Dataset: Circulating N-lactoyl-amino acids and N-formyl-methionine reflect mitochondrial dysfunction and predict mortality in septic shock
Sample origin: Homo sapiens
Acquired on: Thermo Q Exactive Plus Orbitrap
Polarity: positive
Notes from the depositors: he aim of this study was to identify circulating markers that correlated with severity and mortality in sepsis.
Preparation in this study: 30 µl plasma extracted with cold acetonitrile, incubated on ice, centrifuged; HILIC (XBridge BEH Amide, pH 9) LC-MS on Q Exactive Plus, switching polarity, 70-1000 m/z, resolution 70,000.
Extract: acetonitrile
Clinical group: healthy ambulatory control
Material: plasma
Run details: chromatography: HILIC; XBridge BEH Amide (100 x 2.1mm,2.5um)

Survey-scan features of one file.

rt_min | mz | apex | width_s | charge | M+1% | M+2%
4.01 | 107.967 | 5.2e4 | 8 | - | - | -
4.01 | 269.138 | 4.9e4 | 4 | - | - | -
4.03 | 183.069 | 1.2e5 | 11 | - | - | -
4.03 | 185.165 | 1.1e5 | 8 | - | - | -
4.03 | 199.180 | 6.5e4 | 49 | - | - | -
4.03 | 162.058 | 5.3e4 | 14 | - | - | -
4.03 | 200.005 | 4.1e4 | 11 | - | - | -
4.05 | 118.123 | 1.2e6 | 8 | 1 | 8 | -
4.05 | 475.132 | 3.7e5 | 7 | 1 | 22 | -
4.05 | 157.076 | 3.4e5 | 6 | - | - | -
4.05 | 175.086 | 2.0e5 | 7 | - | - | -
4.05 | 115.054 | 1.9e5 | 5 | - | - | -
4.05 | 701.204 | 1.7e5 | 8 | 1 | 42 | -
4.05 | 219.076 | 1.1e5 | 7 | - | - | -
4.05 | 221.092 | 9.9e4 | 7 | - | - | -
4.05 | 139.052 | 7.2e4 | 10 | - | - | -
4.05 | 136.062 | 5.0e4 | 50 | - | - | -
4.07 | 132.081 | 1.2e6 | 6 | 1 | 8 | -
4.07 | 130.065 | 7.9e5 | 7 | 1 | 10 | -
4.07 | 206.095 | 6.2e5 | 6 | - | - | -
4.07 | 431.169 | 5.5e5 | 6 | 1 | 28 | -
4.07 | 170.060 | 4.1e5 | 7 | - | - | -
4.07 | 143.073 | 3.7e5 | 6 | - | - | -
4.07 | 117.057 | 3.6e5 | 6 | - | - | -
4.07 | 107.049 | 3.1e5 | 4 | - | - | -
4.07 | 265.035 | 2.4e5 | 8 | - | - | -
4.07 | 160.037 | 2.3e5 | 8 | - | - | -
4.07 | 189.068 | 2.1e5 | 6 | - | - | -
4.07 | 142.065 | 1.9e5 | 6 | - | - | -
4.07 | 462.197 | 1.8e5 | 7 | - | - | -
4.07 | 160.076 | 1.8e5 | 9 | - | - | -
4.07 | 176.128 | 1.7e5 | 11 | - | - | -
4.07 | 338.150 | 1.7e5 | 5 | - | - | -
4.07 | 74.023 | 1.7e5 | 6 | - | - | -
4.07 | 679.222 | 1.6e5 | 6 | - | - | -
4.07 | 711.146 | 1.3e5 | 5 | - | - | -
4.07 | 467.152 | 1.3e5 | 10 | 1 | 35 | -
4.07 | 427.160 | 1.1e5 | 10 | - | - | -
4.07 | 190.098 | 1.1e5 | 13 | - | - | -
4.07 | 453.151 | 1.1e5 | 5 | - | - | -
